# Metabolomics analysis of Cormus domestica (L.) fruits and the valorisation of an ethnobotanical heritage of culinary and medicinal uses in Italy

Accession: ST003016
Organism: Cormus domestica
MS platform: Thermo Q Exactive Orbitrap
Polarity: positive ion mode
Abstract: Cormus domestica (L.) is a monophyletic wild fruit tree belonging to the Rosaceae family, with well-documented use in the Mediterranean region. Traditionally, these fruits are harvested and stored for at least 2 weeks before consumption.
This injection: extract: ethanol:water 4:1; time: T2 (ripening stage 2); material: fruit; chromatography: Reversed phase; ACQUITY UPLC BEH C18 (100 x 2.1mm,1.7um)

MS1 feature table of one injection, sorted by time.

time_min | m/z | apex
10.52 | 570.457 | 3.0e6
10.52 | 614.483 | 2.0e6
10.52 | 326.245 | 1.2e6
10.52 | 586.309 | 1.2e6
10.52 | 496.339 | 1.1e7
10.52 | 267.647 | 2.7e6
10.53 | 377.266 | 3.1e6
10.53 | 454.292 | 1.5e6
10.53 | 476.274 | 1.1e6
10.54 | 619.438 | 2.9e6
10.54 | 352.216 | 2.7e6
10.54 | 461.360 | 1.6e6
10.54 | 557.501 | 1.0e6
10.54 | 337.271 | 9.1e6
10.54 | 297.279 | 2.6e6
10.54 | 306.219 | 1.9e6
10.54 | 313.321 | 1.1e6
10.55 | 481.313 | 1.8e6
10.56 | 102.970 | 1.4e6
10.57 | 337.307 | 1.8e6
10.57 | 375.323 | 9.4e6
10.57 | 141.958 | 1.2e6
10.58 | 353.341 | 1.9e6
10.59 | 104.107 | 8.0e6
10.59 | 377.266 | 7.2e6
10.59 | 522.355 | 2.2e6
10.59 | 141.958 | 1.2e6
10.59 | 351.250 | 2.5e6
10.59 | 544.337 | 1.6e6
10.60 | 537.355 | 1.8e6
10.60 | 105.040 | 1.5e6
10.62 | 306.279 | 2.7e6
10.62 | 339.250 | 1.2e6
10.63 | 328.261 | 8.1e6
10.63 | 439.357 | 8.6e6
10.63 | 311.255 | 5.4e6
10.63 | 479.349 | 5.2e6
10.63 | 191.179 | 2.5e6
10.63 | 282.221 | 1.8e6
10.63 | 725.480 | 1.6e6
10.63 | 501.331 | 1.4e6
10.63 | 356.285 | 1.3e6
10.63 | 368.425 | 1.3e6
10.63 | 141.958 | 1.3e6
10.64 | 681.454 | 2.4e6
10.64 | 417.297 | 1.4e6
10.64 | 457.367 | 1.1e6
10.64 | 676.499 | 1.0e6
10.64 | 593.402 | 3.5e6
10.64 | 461.323 | 3.1e6
10.64 | 637.428 | 3.0e6
10.64 | 588.446 | 1.4e6
10.64 | 632.473 | 1.4e6
10.64 | 544.420 | 1.2e6
10.65 | 340.216 | 7.3e6
10.65 | 505.349 | 4.6e6
10.65 | 549.376 | 4.5e6
10.65 | 511.519 | 3.7e6
10.65 | 294.219 | 3.5e6
10.65 | 301.321 | 2.3e6
10.65 | 346.232 | 1.5e6
10.65 | 372.242 | 1.3e6
10.65 | 396.208 | 1.2e6
10.65 | 405.333 | 3.8e6
10.66 | 313.273 | 1.2e6
10.66 | 295.263 | 1.1e6
10.67 | 401.266 | 5.0e6
10.67 | 379.284 | 2.3e6
10.68 | 325.271 | 5.3e6
10.68 | 445.365 | 2.3e6
10.68 | 584.472 | 1.6e6
10.69 | 353.266 | 6.3e6
10.69 | 220.934 | 2.8e6
10.69 | 540.446 | 2.3e6
10.69 | 408.368 | 2.2e6
10.69 | 496.420 | 2.2e6
10.69 | 452.394 | 1.9e6
10.69 | 457.349 | 1.1e7
10.69 | 545.401 | 4.0e6
10.69 | 589.427 | 3.0e6
10.69 | 152.947 | 1.8e6
10.69 | 633.454 | 1.7e6
10.69 | 184.973 | 1.4e6
10.70 | 501.376 | 6.8e6
10.71 | 268.263 | 6.1e6
10.71 | 290.245 | 5.2e6
10.71 | 383.204 | 1.7e6
10.72 | 392.194 | 5.5e6
10.72 | 434.218 | 3.6e6
10.72 | 70.568 | 3.5e6
10.72 | 301.754 | 2.0e6
10.72 | 325.322 | 1.9e6
10.72 | 383.282 | 1.3e6
10.72 | 441.888 | 6.6e6
10.72 | 247.242 | 4.3e6
10.72 | 76.064 | 4.3e6
10.72 | 671.469 | 2.5e6
10.72 | 582.523 | 2.3e6
10.72 | 384.204 | 2.3e6
10.72 | 928.773 | 1.8e6
